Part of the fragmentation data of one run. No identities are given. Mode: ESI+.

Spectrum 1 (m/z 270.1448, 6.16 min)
270.1433 (50), 253.1654 (10), 253.1198 (9), 252.1236 (25), 252.0876 (5), 234.0766 (3), 224.0906 (3), 211.1447 (47), 211.1108 (6), 195.1145 (3), 193.0980 (6), 183.1495 (3), 173.0926 (100), 156.0777 (3), 144.1024 (4), 138.0553 (6), 130.0867 (10), 126.0556 (14), 112.0763 (4), 110.0718 (3), 108.0450 (6), 98.0607 (3), 97.0291 (3), 86.0971 (6), 84.0816 (3), 81.0341 (4), 72.0816 (4), 70.0659 (67)

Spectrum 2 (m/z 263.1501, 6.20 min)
263.1486 (100), 246.1208 (6), 245.1293 (4), 245.0940 (8), 235.1568 (8), 235.0801 (5), 202.1247 (3), 201.1045 (2), 199.0939 (2), 178.0620 (7), 164.1077 (4), 150.0915 (3), 150.0669 (3), 148.0758 (3), 122.0717 (5), 122.0323 (2), 121.0289 (3), 116.0712 (3), 110.0719 (13), 95.0613 (3), 92.0583 (2), 91.0550 (4), 86.0972 (6), 84.0816 (2), 82.0375 (4), 81.0343 (12), 72.0816 (3), 70.0659 (9)

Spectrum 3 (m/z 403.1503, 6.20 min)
403.1492 (100), 385.1388 (10), 319.1663 (5), 271.1317 (6), 270.1460 (4), 241.1227 (4), 239.1035 (22), 229.1196 (4), 221.0928 (7), 215.1399 (4), 211.1083 (7), 201.1240 (6), 193.0978 (13), 189.0877 (5), 185.1654 (7), 171.0770 (8), 151.0870 (11), 144.1023 (5), 130.0869 (8), 129.1025 (5), 116.0712 (15), 110.0718 (5), 102.0556 (4), 86.0972 (13), 84.0816 (4), 84.0453 (4), 72.0816 (49), 70.0660 (15)

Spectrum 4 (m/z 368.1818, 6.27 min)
368.1799 (98), 351.1570 (33), 350.1229 (21), 269.1139 (66), 267.1352 (20), 225.1605 (47), 223.1447 (23), 223.1093 (15), 221.1294 (75), 213.0989 (19), 209.0926 (19), 206.0818 (94), 187.1084 (25), 183.1139 (18), 182.0818 (60), 180.0778 (40), 159.1133 (49), 156.0774 (37), 154.0869 (16), 152.0823 (23), 136.0761 (23), 126.0919 (20), 120.0814 (16), 110.0719 (61), 96.0451 (34), 86.0972 (24), 72.0816 (100), 70.0660 (43)

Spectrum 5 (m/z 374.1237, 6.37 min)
374.1278 (2), 356.1123 (8), 261.1451 (13), 227.1762 (7), 199.1809 (60), 148.0608 (7), 86.0972 (100)

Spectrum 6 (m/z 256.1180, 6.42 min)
256.1159 (55), 239.1393 (9), 238.1078 (36), 238.0695 (4), 221.1293 (3), 220.0970 (5), 212.0922 (10), 210.1126 (33), 210.0787 (5), 194.1180 (100), 194.0814 (6), 192.1021 (10), 182.0813 (6), 176.1077 (6), 169.1102 (4), 166.0868 (6), 164.1075 (15), 154.0504 (11), 136.0397 (44), 134.0605 (4), 125.0477 (25), 124.0761 (5), 124.0399 (15), 110.0604 (5), 108.0450 (14), 97.0291 (3), 86.0973 (5), 70.0659 (6)

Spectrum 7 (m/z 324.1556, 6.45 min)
306.1417 (32), 278.1515 (8), 267.1350 (5), 264.1232 (6), 264.0869 (5), 253.1160 (8), 234.1133 (74), 229.1189 (18), 221.1293 (100), 213.1241 (9), 212.0919 (7), 209.0926 (29), 181.0977 (70), 177.1027 (12), 162.0916 (22), 162.0558 (5), 159.0917 (5), 144.1023 (14), 136.0398 (21), 120.0813 (8), 116.0712 (70), 110.0719 (6), 96.0451 (12), 86.0972 (11), 84.0815 (5), 84.0452 (12), 81.0335 (11), 70.0660 (72)

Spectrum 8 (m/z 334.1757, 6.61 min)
334.1756 (91), 318.1553 (6), 317.1509 (100), 316.1238 (12), 316.0815 (14), 289.1561 (10), 288.1715 (11), 288.1403 (6), 274.0716 (18), 271.1448 (50), 208.0970 (10), 187.0870 (12), 178.0867 (30), 156.0774 (6), 154.0869 (7), 144.1026 (13), 141.1028 (8), 134.0967 (7), 132.0813 (7), 129.1029 (15), 110.0718 (9), 98.0608 (13), 86.0972 (11), 84.0816 (21), 84.0453 (6), 81.0344 (6), 72.0816 (8), 70.0660 (20)

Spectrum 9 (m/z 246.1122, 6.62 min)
246.1120 (100), 228.1224 (2), 228.1018 (11), 228.0673 (2), 218.0822 (3), 202.0863 (5), 200.0919 (3), 200.0702 (3), 193.0297 (2), 186.0763 (2), 176.0710 (2), 175.0187 (4), 168.0656 (3), 158.0819 (3), 143.1184 (2), 136.0763 (13), 126.0554 (5), 121.0654 (2), 120.0814 (2), 106.0508 (2), 103.0399 (2), 97.0294 (3), 86.0972 (5), 84.0452 (9), 81.0343 (58), 72.0816 (3), 71.0692 (6), 70.0660 (17)

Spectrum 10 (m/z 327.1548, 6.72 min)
327.1589 (77), 309.1458 (93), 291.1356 (17), 281.1519 (7), 279.1341 (7), 273.1242 (8), 269.1502 (7), 263.1399 (11), 261.1241 (11), 249.1241 (5), 245.1292 (10), 237.1237 (6), 231.1145 (5), 201.1029 (9), 195.1134 (24), 185.1653 (13), 183.1135 (69), 177.1030 (7), 165.1028 (100), 147.0922 (53), 138.0638 (6), 137.0603 (7), 127.0396 (7), 116.0711 (18), 97.0291 (12), 86.0972 (21), 72.0817 (9), 70.0660 (18)

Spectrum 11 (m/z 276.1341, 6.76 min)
276.1329 (69), 258.1140 (4), 248.1404 (3), 232.1455 (6), 230.1369 (2), 230.0812 (3), 208.0974 (3), 149.1078 (41), 148.0958 (4), 147.0921 (100), 142.0503 (9), 135.0921 (7), 120.0813 (2), 114.0555 (6), 111.0447 (19), 84.0451 (3), 83.0499 (4), 70.0659 (5)

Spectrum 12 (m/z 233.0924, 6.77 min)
233.0931 (15), 216.1023 (100), 190.1105 (3), 188.1075 (5), 175.0996 (6), 152.0344 (3), 82.0658 (8)

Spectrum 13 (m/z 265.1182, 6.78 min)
248.1257 (6), 248.0957 (5), 247.1448 (21), 247.1101 (11), 238.0882 (8), 237.1251 (4), 223.1079 (6), 220.0983 (4), 220.0611 (4), 219.1157 (8), 206.1179 (6), 206.0822 (4), 205.0982 (19), 187.1246 (8), 178.0868 (100), 175.0877 (5), 154.0866 (13), 152.0712 (8), 136.0762 (5), 120.0813 (21), 110.0720 (4), 97.0293 (4), 86.0972 (12), 86.0607 (4), 84.0815 (4), 81.0343 (5), 72.0817 (7), 70.0660 (26)

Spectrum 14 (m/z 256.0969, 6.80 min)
256.0951 (100), 239.0714 (3), 238.1036 (10), 238.0710 (4), 228.1033 (4), 212.1081 (4), 211.0956 (2), 210.1126 (3), 210.0923 (42), 195.0810 (10), 194.0967 (2), 184.1125 (4), 182.0971 (4), 178.1057 (2), 170.0968 (3), 168.0798 (2), 167.0862 (11), 165.0706 (2), 141.0704 (4), 132.0813 (10), 132.0449 (17), 127.0219 (2), 126.0555 (3), 124.0399 (15), 97.0291 (2), 91.0550 (28), 86.0972 (2), 70.0660 (2)

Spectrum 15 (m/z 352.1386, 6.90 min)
334.1301 (49), 306.1345 (87), 292.1183 (19), 288.1231 (13), 274.1081 (54), 263.1394 (20), 256.0976 (28), 246.1134 (23), 235.1448 (25), 228.1028 (61), 210.0923 (32), 207.1134 (22), 193.0697 (25), 192.0663 (18), 185.0690 (16), 178.0868 (19), 176.0713 (28), 166.0868 (32), 149.0603 (58), 132.0813 (32), 130.0657 (21), 127.0397 (16), 125.0478 (100), 120.0813 (56), 91.0550 (24), 86.0973 (27), 72.0816 (35), 70.0660 (86)

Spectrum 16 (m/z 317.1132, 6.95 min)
317.1174 (100), 300.1241 (7), 300.0877 (13), 299.1421 (8), 299.1048 (32), 271.1673 (4), 271.1107 (7), 258.1130 (8), 258.0779 (4), 253.0951 (7), 203.0533 (5), 199.1443 (4), 188.0712 (4), 185.0426 (12), 173.1293 (8), 172.1342 (8), 158.0822 (5), 155.0685 (14), 144.1026 (9), 116.0711 (4), 112.0762 (4), 110.0723 (7), 105.0706 (64), 86.0972 (18), 84.0815 (4), 81.0342 (4), 72.0816 (10), 70.0660 (27)

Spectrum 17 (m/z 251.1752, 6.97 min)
251.1761 (56), 234.0492 (7), 233.1294 (4), 233.0898 (2), 233.0453 (100), 209.0929 (2), 205.0502 (7), 193.0862 (4), 188.0451 (7), 95.0499 (2)

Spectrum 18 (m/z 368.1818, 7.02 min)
351.1932 (17), 351.1515 (31), 350.1724 (93), 333.1461 (16), 251.1397 (77), 216.1244 (37), 209.1293 (21), 209.0938 (26), 184.0975 (20), 183.1138 (57), 158.1189 (26), 156.1026 (29), 156.0773 (19), 136.0398 (30), 128.0710 (21), 126.0554 (19), 116.0712 (28), 110.0718 (35), 108.0451 (17), 97.0291 (25), 96.0452 (100), 86.0974 (58), 84.0816 (20), 84.0454 (22), 81.0344 (24), 72.0816 (39), 70.0661 (98), 60.0454 (22)

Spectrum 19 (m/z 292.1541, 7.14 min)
292.1552 (100), 274.1444 (4), 274.1084 (15), 257.1011 (2), 256.0974 (29), 247.1084 (5), 246.1135 (2), 244.0975 (6), 238.0871 (7), 232.0979 (5), 228.1023 (4), 219.1136 (2), 215.0904 (4), 214.0869 (58), 210.0922 (3), 206.0820 (3), 202.0868 (3), 196.0763 (7), 186.0919 (3), 186.0559 (3), 180.1025 (10), 172.0763 (4), 158.0606 (25), 151.0758 (6), 150.0555 (3), 132.0812 (2), 124.0399 (11), 81.0343 (3)

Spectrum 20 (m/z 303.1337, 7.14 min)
303.1376 (57), 286.1081 (19), 285.1305 (5), 268.0978 (13), 258.1140 (2), 257.1860 (5), 244.0974 (5), 240.1026 (3), 230.1397 (6), 226.0869 (7), 216.0663 (5), 188.0712 (4), 144.1228 (3), 144.1025 (100), 143.1187 (4), 110.0718 (3), 98.0972 (8), 86.0972 (4), 72.0816 (5), 70.0660 (2)

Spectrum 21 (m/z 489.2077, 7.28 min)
392.1826 (4), 245.1131 (100), 244.1300 (2), 225.1241 (6), 217.1344 (30), 165.1027 (3), 148.0610 (2), 120.0812 (2), 97.0292 (2), 86.0972 (2), 73.0293 (4), 70.0659 (62)

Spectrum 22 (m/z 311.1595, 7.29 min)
293.1513 (32), 267.1350 (10), 265.1561 (7), 265.1211 (5), 251.1395 (32), 233.1294 (33), 216.0667 (5), 215.1184 (5), 188.0720 (4), 179.0605 (8), 178.0594 (5), 177.0554 (7), 165.1028 (14), 154.0869 (4), 147.0918 (6), 140.0348 (4), 136.0398 (100), 118.0869 (4), 116.0712 (11), 112.0399 (18), 102.0554 (4), 96.0450 (16), 86.0972 (8), 84.0451 (4), 81.0342 (4), 72.0817 (10), 70.0660 (10), 69.0706 (4)

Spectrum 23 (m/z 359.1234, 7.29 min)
359.1219 (100), 341.1753 (7), 341.1093 (4), 313.1206 (4), 295.1665 (4), 264.0881 (4), 246.0765 (5), 236.0934 (5), 222.0771 (7), 217.1346 (4), 215.1403 (5), 213.1235 (4), 197.1287 (4), 183.1499 (3), 182.0820 (12), 158.0970 (6), 134.0454 (9), 132.0297 (7), 131.0495 (8), 116.0713 (4), 105.0706 (13), 103.0548 (9), 96.0452 (16), 89.0241 (4), 88.0401 (19), 86.0972 (21), 72.0816 (12), 70.0660 (22)

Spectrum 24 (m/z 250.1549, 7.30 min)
250.1543 (59), 245.0251 (3), 233.1497 (5), 233.0439 (4), 232.1454 (99), 232.0991 (4), 232.0615 (6), 227.0143 (2), 222.0766 (10), 206.0816 (12), 204.1025 (4), 204.0664 (4), 178.0870 (2), 155.0820 (5), 148.0956 (4), 147.0921 (100), 128.0711 (3), 127.0870 (2), 123.0919 (3), 120.0812 (3), 104.0538 (3), 98.0607 (21), 70.0659 (3)

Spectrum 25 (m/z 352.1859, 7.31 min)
352.1857 (100), 335.1620 (29), 334.1307 (7), 317.1513 (8), 275.1393 (11), 257.1506 (12), 253.1536 (6), 253.1196 (11), 239.1023 (6), 235.1079 (6), 221.0937 (7), 207.1132 (11), 194.1160 (6), 193.0977 (26), 165.1030 (13), 155.0820 (8), 147.0927 (6), 140.0708 (7), 136.0761 (6), 120.0814 (6), 118.0866 (6), 116.0711 (15), 96.0451 (29), 86.0971 (13), 83.0500 (6), 81.0344 (6), 72.0816 (14), 70.0660 (21)

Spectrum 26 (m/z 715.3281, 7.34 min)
471.2155 (7), 453.2027 (2), 374.1705 (6), 356.1536 (3), 355.1620 (5), 342.1808 (2), 245.1119 (100), 244.1305 (6), 227.1032 (26), 226.1196 (5), 217.1344 (24), 213.1235 (3), 209.0930 (3), 199.1080 (10), 148.0611 (4), 120.0816 (3), 116.0713 (3), 110.0718 (3), 102.0556 (3), 86.0972 (4), 84.0452 (3), 72.0811 (2), 70.0659 (44)

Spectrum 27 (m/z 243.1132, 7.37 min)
243.1124 (100), 226.0870 (17), 225.1250 (3), 225.1030 (7), 198.0919 (26), 197.1649 (7), 197.1291 (9), 195.0924 (1), 170.0969 (4), 150.0548 (2), 147.0769 (5), 144.1025 (2), 132.1022 (4), 131.0496 (2), 130.0865 (3), 130.0654 (2), 130.0506 (2), 128.0347 (2), 116.0712 (14), 105.0705 (10), 100.0764 (2), 96.0452 (2), 86.0972 (17), 84.0815 (20), 84.0451 (5), 81.0342 (3), 72.0815 (1), 70.0659 (13)

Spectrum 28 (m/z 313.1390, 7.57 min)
295.1633 (16), 295.1325 (11), 285.1466 (27), 283.1315 (19), 267.1342 (100), 253.1554 (11), 253.1214 (12), 239.1397 (38), 237.1238 (10), 223.1453 (10), 196.0973 (10), 195.1131 (9), 193.0975 (11), 182.1183 (9), 168.0660 (63), 166.0863 (16), 165.0666 (13), 154.0863 (9), 152.1074 (10), 151.0394 (29), 142.0505 (19), 138.0919 (49), 132.1024 (9), 109.0289 (9), 86.0972 (36), 81.0343 (16), 72.0817 (22), 70.0659 (24)

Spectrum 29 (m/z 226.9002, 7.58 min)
209.0715 (88), 199.0870 (100), 181.0765 (22)

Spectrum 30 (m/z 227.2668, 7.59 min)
210.0748 (5), 209.0715 (80), 200.0906 (6), 199.0870 (100), 181.0765 (22)

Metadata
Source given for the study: cereal vinegar sediment (food)
Acquired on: Q Exactive HF-X
Preparation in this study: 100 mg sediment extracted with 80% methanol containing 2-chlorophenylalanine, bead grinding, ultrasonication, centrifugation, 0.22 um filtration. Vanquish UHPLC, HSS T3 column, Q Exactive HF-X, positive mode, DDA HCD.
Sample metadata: method: positive mode, HSS T3, Q Exactive HF-X; material: cereal vinegar sediment; extract: 80% methanol
Study: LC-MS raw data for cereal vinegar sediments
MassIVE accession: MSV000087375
